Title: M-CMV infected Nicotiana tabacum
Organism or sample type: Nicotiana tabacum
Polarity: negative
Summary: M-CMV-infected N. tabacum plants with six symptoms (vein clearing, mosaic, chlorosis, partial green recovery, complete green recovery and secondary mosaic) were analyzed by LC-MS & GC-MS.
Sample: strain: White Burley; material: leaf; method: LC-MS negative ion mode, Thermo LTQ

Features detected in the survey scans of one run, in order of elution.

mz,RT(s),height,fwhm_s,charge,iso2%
921.4,341,2.9e3,4,1,-
537.5,341,2.5e3,4,-,-
349.3,341,2.4e3,4,-,-
395.4,341,2.3e3,2,-,-
463.8,341,2.3e3,3,-,-
547.5,341,2.3e3,8,-,-
723.1,341,2.2e3,5,-,-
509.5,341,2.0e3,2,-,-
932.3,341,2.0e3,3,-,-
787.7,341,1.8e3,11,-,-
387.1,341,1.6e3,8,-,-
546.6,341,1.3e3,4,-,-
577.8,341,1.3e3,5,-,-
485.5,342,5.2e3,2,-,-
594.8,342,4.6e3,2,-,-
693.5,342,3.4e3,7,-,-
689.1,342,2.8e3,10,-,-
644.0,342,2.5e3,7,-,-
608.7,342,1.7e3,3,-,-
686.7,342,1.5e3,6,-,-
340.5,342,1.1e3,3,-,-
358.2,342,5.3e3,4,-,-
637.8,342,5.0e3,9,-,-
295.4,342,4.6e3,3,-,-
777.3,342,4.6e3,4,-,-
816.6,342,3.6e3,6,-,-
674.8,342,3.5e3,6,-,-
909.9,342,2.2e3,7,-,-
671.7,342,1.9e3,4,-,-
493.5,342,1.4e3,7,-,-
356.4,343,5.4e3,6,-,-
844.8,343,3.7e3,8,-,-
819.0,343,3.6e3,6,-,-
368.6,343,3.5e3,6,-,-
817.1,343,3.5e3,6,-,-
88.1,343,3.0e3,10,-,-
691.0,343,2.6e3,4,-,-
640.5,343,2.3e3,4,-,-
371.4,343,2.3e3,7,-,-
942.0,343,2.3e3,6,-,-
746.9,343,2.2e3,3,-,-
936.9,343,2.1e3,4,-,-
553.6,343,1.9e3,5,-,-
830.0,343,1.7e3,4,-,-
809.8,343,1.6e3,13,-,-
462.6,343,1.6e3,6,-,-
715.7,343,1.6e3,3,-,-
754.7,343,1.1e3,4,-,-
679.8,343,4.5e3,4,-,-
655.7,343,4.0e3,4,-,-
733.7,343,2.2e3,10,1,-
628.9,343,1.8e3,11,-,-
592.0,343,1.5e3,5,-,-
940.6,343,1.4e3,4,-,-
437.9,343,1.1e3,4,-,-
654.8,343,5.6e3,7,-,-
638.4,343,5.2e3,4,-,-
688.8,343,3.2e3,13,-,-
630.7,343,1.4e3,3,-,-
249.2,343,1.2e3,3,-,-
682.0,344,4.5e3,4,-,-
655.3,344,4.4e3,8,-,-
521.7,344,3.7e3,7,-,-
394.1,344,3.6e3,8,-,-
853.3,344,3.2e3,4,-,-
683.6,344,2.8e3,3,-,-
690.1,344,2.4e3,10,-,-
687.5,344,2.3e3,6,-,-
292.6,344,1.7e3,5,-,-
883.6,344,1.1e3,3,-,-
392.6,344,5.1e3,3,-,-
395.1,344,4.0e3,3,-,-
693.9,344,3.7e3,3,-,-
651.9,344,2.7e3,3,-,-
515.5,344,2.6e3,3,-,-
328.5,344,2.3e3,8,-,-
869.7,344,2.0e3,4,-,-
675.7,344,1.7e3,10,-,-
616.9,344,1.6e3,4,-,-
757.9,344,1.5e3,4,-,-
539.4,344,1.3e3,6,-,-
298.4,344,1.2e3,5,-,-
970.9,344,1.1e3,3,-,-
711.5,345,5.8e3,2,-,-
776.3,345,5.5e3,8,-,-
639.1,345,4.6e3,3,-,-
710.6,345,4.2e3,7,-,-
707.7,345,3.9e3,5,1,-
374.3,345,3.3e3,12,-,-
696.9,345,3.0e3,4,-,-
465.8,345,2.6e3,5,-,-
729.8,345,2.0e3,4,-,-
688.1,345,2.0e3,3,-,-
100.0,345,1.7e3,30,-,-
463.6,345,1.7e3,5,-,-
361.3,345,1.7e3,3,-,-
251.2,345,1.7e3,4,-,-
108.1,345,1.4e3,8,-,-
958.8,345,1.3e3,9,-,-
217.2,345,1.2e3,6,-,-
627.7,345,1.2e3,5,-,-
741.8,345,9.8e2,4,-,-
508.6,345,9.5e2,3,-,-
731.7,345,4.5e3,17,-,-
695.5,345,2.7e3,11,-,-
694.6,345,2.5e3,3,-,-
182.2,345,2.5e3,12,-,-
656.6,345,2.2e3,8,-,-
703.8,345,2.1e3,3,-,-
480.6,345,1.4e3,4,-,-
209.1,345,1.4e3,8,-,-
233.3,346,3.5e3,5,-,-
415.3,346,3.4e3,4,-,-
312.6,346,2.8e3,8,-,-
264.3,346,2.4e3,3,-,-
580.3,346,2.4e3,2,-,-
687.1,346,2.0e3,3,-,-
170.2,346,1.5e3,16,-,-
80.9,346,1.2e3,5,-,-
142.1,346,1.1e3,5,-,-
352.4,346,4.1e3,2,-,-
197.2,346,2.2e3,5,-,-
779.6,346,1.8e3,3,-,-
383.5,346,1.5e3,7,-,-
200.2,346,1.4e3,10,-,-
721.8,347,3.5e3,6,-,-
724.8,347,2.8e3,2,1,-
915.6,347,2.7e3,4,-,-
411.6,347,2.7e3,6,-,-
941.8,347,2.7e3,8,-,-
409.7,347,2.3e3,5,-,-
598.5,347,1.9e3,2,-,-
601.4,347,1.7e3,4,-,-
132.0,347,1.3e3,6,-,-
823.4,347,1.2e3,11,-,-
965.7,347,4.7e3,3,-,-
363.4,347,3.4e3,3,-,-
912.2,347,3.3e3,2,1,-
379.2,347,3.1e3,2,-,-
880.0,347,2.5e3,3,-,-
936.1,347,2.2e3,3,-,-
389.5,347,1.6e3,3,-,-
574.5,347,1.3e3,4,-,-
544.3,347,3.7e3,2,-,-
505.2,347,3.3e3,4,-,-
409.2,347,3.0e3,8,-,-
953.6,347,2.5e3,3,-,-
676.9,347,2.4e3,5,-,-
395.9,347,2.4e3,8,-,-
751.1,347,1.9e3,3,-,-
923.6,347,1.1e3,3,-,-
547.6,348,2.4e3,4,-,-
144.0,348,2.1e3,7,-,-
314.4,348,4.4e3,5,-,-
350.7,348,3.9e3,2,-,-
936.9,348,3.4e3,6,-,-
396.4,348,3.2e3,5,-,-
277.4,348,2.6e3,12,-,-
698.8,348,1.7e3,3,-,-
259.3,348,1.3e3,5,-,-
425.6,348,1.1e3,2,-,-
392.3,349,3.4e3,2,-,-
341.4,349,2.2e3,2,-,-
623.7,349,1.9e3,3,-,-
424.6,349,1.5e3,7,-,-
907.1,349,1.5e3,9,-,-
301.1,349,5.8e3,2,-,-
729.3,349,4.7e3,2,1,-
228.7,349,3.1e3,7,-,-
615.7,349,2.3e3,2,-,-
956.1,349,1.8e3,7,-,-
509.2,349,1.5e3,2,-,-
573.6,349,9.4e2,5,-,-
678.5,349,4.0e3,4,-,-
687.2,349,3.6e3,3,-,-
384.6,349,3.4e3,3,-,-
629.6,349,3.3e3,3,-,-
801.6,349,2.8e3,3,-,-
673.7,349,2.7e3,5,-,-
854.2,349,2.5e3,3,-,-
643.0,349,2.5e3,5,-,-
722.9,349,2.3e3,3,-,-
607.1,349,2.2e3,5,-,-
553.5,349,2.2e3,5,-,-
897.4,349,1.9e3,4,-,-
154.2,349,1.8e3,5,-,-
905.0,349,1.8e3,3,-,-
807.7,349,1.8e3,5,-,-
610.7,349,1.7e3,5,-,-
463.4,349,1.5e3,7,-,-
823.9,349,1.5e3,5,-,-
535.5,349,1.3e3,12,-,-
267.3,349,1.3e3,6,-,-
591.5,349,1.3e3,4,-,-
921.2,349,1.0e3,4,-,-
857.5,350,4.7e3,8,-,-
713.7,350,3.0e3,5,-,-
477.6,350,2.7e3,14,-,-
957.0,350,2.4e3,4,-,-
353.0,350,2.4e3,3,-,-
337.5,350,1.8e3,11,-,-
377.4,350,1.7e3,6,-,-
156.1,350,1.5e3,2,-,-
195.2,350,1.2e3,2,-,-
416.3,350,2.0e3,4,-,-
706.9,350,1.7e3,3,-,-
462.6,350,1.4e3,3,-,-
902.0,350,1.4e3,4,-,-
578.6,350,1.2e3,4,-,-
674.8,351,4.7e3,5,-,-
877.3,351,4.1e3,3,-,-
830.3,351,3.0e3,3,-,-
599.3,351,1.4e3,3,-,-
731.7,351,4.5e3,14,-,-
910.0,351,3.0e3,4,-,-
828.1,351,2.8e3,4,-,-
394.2,351,2.7e3,3,-,-
188.2,351,2.4e3,3,-,-
609.7,351,1.9e3,4,-,-
945.2,351,1.9e3,3,1,-
538.5,351,1.7e3,8,-,-
883.3,351,1.6e3,3,-,-
978.0,351,1.1e3,8,-,-
640.9,352,5.5e3,9,-,-
671.5,352,5.1e3,3,1,-
670.7,352,4.9e3,5,-,-
803.4,352,4.5e3,2,-,-
397.4,352,4.4e3,3,-,-
692.7,352,3.6e3,18,-,-
691.5,352,3.6e3,5,-,-
431.7,352,3.5e3,3,-,-
705.4,352,2.6e3,3,-,-
822.6,352,2.1e3,5,-,-
421.3,352,2.0e3,7,-,-
486.5,352,1.6e3,3,-,-
451.5,352,1.5e3,5,-,-
973.9,352,1.4e3,7,-,-
611.4,352,1.3e3,7,-,-
784.7,352,1.3e3,3,-,-
433.5,352,5.8e3,3,-,-
167.1,352,5.4e3,41,-,-
803.0,352,5.3e3,3,-,-
675.8,352,5.0e3,3,-,-
767.4,352,3.8e3,3,-,-
431.2,352,3.5e3,3,-,-
545.6,352,3.2e3,12,-,-
688.4,352,3.1e3,8,-,-
818.8,352,2.5e3,4,-,-
890.7,352,2.2e3,3,-,-
794.6,352,2.0e3,14,-,-
489.6,352,1.9e3,7,-,-
655.9,352,5.6e3,7,-,-
693.5,352,5.4e3,3,-,-
309.6,352,5.1e3,3,-,-
360.6,352,4.0e3,6,-,-
374.4,352,3.7e3,14,-,-
653.9,352,2.8e3,6,-,-
697.6,352,2.4e3,8,-,-
711.5,352,2.3e3,7,-,-
439.5,352,2.2e3,3,-,-
383.1,352,1.7e3,5,-,-
200.2,352,1.7e3,24,-,-
80.9,352,1.2e3,17,-,-
805.4,353,5.1e3,2,-,-
808.3,353,4.4e3,4,-,-
775.7,353,3.3e3,13,-,-
786.7,353,3.2e3,4,-,-
111.2,353,3.0e3,5,-,-
842.0,353,1.8e3,10,-,-
785.9,353,1.7e3,5,-,-
249.3,353,1.6e3,37,-,-
734.7,353,1.5e3,9,-,-
323.5,353,1.2e3,5,-,-
487.5,353,1.1e3,2,-,-
865.3,353,1.0e3,6,-,-
395.6,353,4.3e3,6,-,-
610.9,353,3.4e3,3,-,-
642.6,353,3.1e3,2,1,-
691.0,353,2.7e3,4,-,-
370.9,353,2.3e3,5,-,-
235.3,353,1.8e3,6,-,-
625.1,353,1.6e3,19,-,-
587.7,353,1.4e3,8,-,-
195.1,353,1.0e3,3,-,-
282.6,354,5.5e3,7,-,-
505.9,354,4.9e3,3,-,-
666.7,354,4.8e3,7,-,-
694.6,354,4.5e3,3,-,-
763.5,354,4.4e3,5,-,-
702.7,354,3.0e3,5,-,-
723.4,354,2.9e3,4,-,-
705.8,354,2.7e3,5,-,-
606.8,354,2.7e3,5,-,-
657.8,354,2.1e3,6,-,-
191.2,354,2.0e3,5,-,-
807.7,354,2.0e3,4,-,-
434.6,354,1.8e3,8,-,-
685.5,354,1.8e3,4,-,-
630.1,354,1.6e3,3,-,-
589.7,354,1.3e3,4,-,-
391.1,354,1.3e3,5,-,-
680.0,354,4.6e3,3,-,-
407.7,354,3.6e3,3,-,-
836.4,354,3.1e3,7,-,-
652.7,354,2.9e3,12,-,-
696.8,354,2.7e3,5,-,-
371.4,354,2.7e3,4,-,-
425.5,354,2.4e3,4,-,-
656.7,354,2.4e3,13,-,-
618.0,354,2.4e3,4,-,-
729.7,354,2.3e3,9,-,-
850.8,354,2.1e3,3,-,-
912.4,354,1.7e3,22,-,-
752.7,354,1.7e3,8,-,-
860.7,355,5.7e3,3,-,-
634.0,355,5.5e3,8,-,-
683.5,355,3.7e3,2,-,-
632.2,355,3.5e3,3,-,-
767.3,355,3.0e3,3,1,-
523.5,355,2.6e3,4,-,-
780.9,355,1.9e3,3,-,-
766.5,355,1.2e3,3,-,-
953.0,355,8.8e2,5,-,-
891.3,355,2.5e3,3,-,-
361.5,355,1.9e3,12,-,-
611.7,355,1.8e3,4,-,-
628.6,355,1.8e3,3,-,-
427.2,355,7.7e2,3,-,-
570.0,355,5.1e3,2,-,-
691.9,355,2.5e3,6,-,-
707.0,355,2.3e3,6,-,-
704.8,355,2.1e3,5,-,-
631.1,355,1.8e3,5,-,-
435.6,355,1.3e3,5,-,-
388.2,355,1.2e3,6,-,-
724.8,355,1.1e3,4,-,-
678.5,356,4.4e3,3,-,-
505.5,356,4.1e3,6,-,-
369.5,356,3.7e3,4,-,-
464.8,356,3.4e3,3,-,-
150.2,356,2.9e3,6,-,-
338.5,356,2.8e3,3,-,-
850.3,356,2.1e3,3,-,-
449.6,356,1.4e3,12,-,-
824.1,356,9.7e2,4,-,-
935.3,356,9.6e2,3,-,-
217.1,356,8.7e2,5,-,-
334.5,356,5.1e3,3,-,-
890.2,356,4.4e3,5,-,-
476.6,356,3.6e3,11,-,-
594.9,356,3.0e3,6,-,-
495.6,356,2.9e3,5,-,-
666.0,356,2.8e3,8,-,-
134.0,356,2.6e3,5,-,-
156.2,356,2.6e3,3,-,-
507.9,356,2.5e3,3,-,-
478.6,356,1.8e3,4,-,-
699.7,356,1.6e3,8,-,-
642.9,356,1.6e3,6,-,-
509.1,356,1.6e3,4,-,-
528.6,356,1.4e3,5,-,-
943.0,356,1.4e3,19,1,-
212.1,356,1.3e3,17,-,-
466.7,356,1.3e3,4,-,-
221.2,356,1.2e3,9,-,-
237.3,356,1.2e3,5,-,-
278.5,356,1.1e3,3,-,-
494.5,357,4.2e3,4,-,-
679.6,357,3.6e3,4,-,-
327.4,357,3.5e3,8,-,-
537.6,357,3.0e3,15,-,-
822.6,357,2.9e3,7,-,-
387.1,357,2.3e3,4,-,-
956.5,357,2.0e3,2,-,-
711.7,357,1.7e3,3,-,-
462.8,357,1.7e3,3,-,-
534.9,357,1.7e3,7,-,-
708.0,357,1.6e3,7,-,-
546.7,357,1.2e3,6,-,-
676.1,357,1.9e3,8,-,-
777.8,357,1.8e3,4,-,-
323.4,357,1.6e3,5,-,-
413.6,357,1.2e3,4,-,-
916.6,357,1.2e3,4,-,-
836.8,357,2.8e3,2,-,-
944.9,357,2.5e3,9,1,-
864.3,357,2.4e3,5,-,-
536.5,357,1.7e3,4,-,-
895.2,357,1.5e3,5,-,-
251.3,357,1.4e3,9,-,-
496.6,357,1.1e3,4,-,-
731.1,358,3.3e3,6,-,-
415.2,358,3.1e3,11,-,-
419.7,358,3.0e3,3,-,-
867.8,358,2.4e3,5,-,-
608.9,358,2.2e3,6,1,-
677.9,358,1.8e3,7,-,-
690.7,358,1.7e3,3,-,-
335.5,358,1.2e3,10,-,-
599.4,358,5.6e3,2,1,-
